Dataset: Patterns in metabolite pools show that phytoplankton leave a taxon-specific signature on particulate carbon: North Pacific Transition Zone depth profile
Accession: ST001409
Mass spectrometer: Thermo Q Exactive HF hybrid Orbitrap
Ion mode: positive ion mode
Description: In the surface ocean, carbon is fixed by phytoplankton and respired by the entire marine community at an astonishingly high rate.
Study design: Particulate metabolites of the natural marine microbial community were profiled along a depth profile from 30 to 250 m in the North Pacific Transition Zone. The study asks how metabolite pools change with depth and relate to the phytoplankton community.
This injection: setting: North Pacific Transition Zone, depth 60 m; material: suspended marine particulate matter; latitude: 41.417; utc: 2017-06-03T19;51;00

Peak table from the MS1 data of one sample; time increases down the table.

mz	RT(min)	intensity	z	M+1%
74.531	10.90	5.0e4	-	-
757.032	10.90	4.9e4	-	-
761.526	10.90	4.7e4	-	-
490.967	10.90	4.6e4	-	-
442.009	10.90	4.5e4	-	-
73.532	10.91	2.5e5	-	-
103.051	10.91	2.2e5	-	-
115.557	10.91	2.0e5	-	-
122.547	10.91	1.8e5	-	-
761.027	10.91	1.7e5	-	-
602.017	10.91	1.6e5	-	-
234.989	10.91	1.5e5	-	-
158.981	10.91	1.4e5	-	-
301.906	10.91	1.3e5	1	32
111.039	10.91	1.2e5	-	-
182.970	10.91	1.2e5	-	-
238.984	10.91	1.1e5	-	-
115.059	10.91	1.1e5	-	-
265.929	10.91	1.1e5	-	-
100.087	10.91	1.1e5	-	-
174.988	10.91	1.0e5	-	-
260.987	10.91	8.7e4	-	-
82.538	10.91	8.4e4	-	-
174.995	10.91	8.1e4	-	-
293.931	10.91	8.0e4	-	-
484.976	10.91	7.7e4	-	-
299.909	10.91	7.6e4	-	-
263.932	10.91	7.6e4	-	-
89.071	10.91	6.8e4	-	-
385.849	10.91	6.6e4	-	-
600.520	10.91	6.5e4	-	-
267.926	10.91	6.5e4	-	-
725.049	10.91	6.1e4	-	-
361.505	10.91	5.8e4	-	-
186.965	10.91	5.7e4	-	-
128.983	10.91	5.2e4	-	-
202.003	10.91	4.8e4	-	-
116.082	10.91	4.4e4	-	-
270.966	10.91	4.3e4	-	-
305.900	10.91	3.8e4	-	-
103.551	10.91	3.5e4	-	-
444.556	10.91	3.3e4	-	-
236.987	10.93	2.0e5	-	-
211.984	10.93	1.9e5	-	-
293.923	10.93	1.1e5	-	-
358.510	10.93	1.1e5	-	-
879.065	10.93	1.0e5	-	-
184.967	10.93	1.0e5	-	-
102.034	10.93	8.8e4	-	-
486.973	10.93	7.9e4	-	-
174.004	10.93	7.4e4	-	-
262.984	10.93	6.2e4	-	-
323.969	10.93	5.5e4	-	-
213.981	10.93	4.8e4	-	-
187.978	10.93	4.7e4	-	-
791.573	10.93	3.8e4	-	-
652.026	10.93	3.1e4	-	-
104.082	10.94	2.6e5	-	-
597.025	10.94	6.1e4	-	-
488.970	10.94	5.9e4	-	-
438.015	10.94	5.0e4	-	-
655.021	10.94	4.8e4	-	-
239.037	10.94	4.5e4	-	-
346.038	10.94	3.7e4	-	-
413.510	10.94	3.6e4	-	-
176.992	10.94	3.6e4	-	-
360.507	10.96	1.1e5	-	-
440.012	10.96	6.7e4	-	-
220.961	10.96	5.5e4	-	-
209.987	10.97	2.6e5	-	-
443.058	10.97	1.9e5	-	-
117.055	10.97	6.6e4	-	-
182.987	10.97	5.8e4	-	-
315.542	10.97	4.7e4	-	-
603.566	10.97	3.2e4	-	-
759.030	10.99	1.2e5	-	-
598.023	10.99	1.0e5	-	-
524.560	10.99	9.2e4	-	-
722.050	10.99	8.0e4	-	-
441.010	10.99	7.3e4	-	-
654.021	10.99	4.8e4	-	-
496.061	10.99	3.4e4	-	-
472.555	11.00	2.1e5	-	-
821.070	11.00	1.7e5	-	-
823.066	11.00	1.2e5	-	-
474.552	11.00	1.1e5	-	-
607.559	11.00	8.8e4	-	-
608.558	11.00	7.0e4	1	60
740.566	11.00	7.0e4	-	-
162.076	11.00	6.1e4	-	-
357.511	11.00	5.0e4	-	-
227.509	11.00	4.6e4	-	-
792.570	11.00	3.9e4	-	-
661.060	11.00	3.8e4	-	-
272.963	11.00	3.6e4	-	-
423.546	11.00	3.4e4	-	-
507.046	11.00	3.3e4	-	-
392.051	11.02	2.5e5	-	-
580.558	11.02	1.1e5	-	-
359.508	11.02	1.1e5	-	-
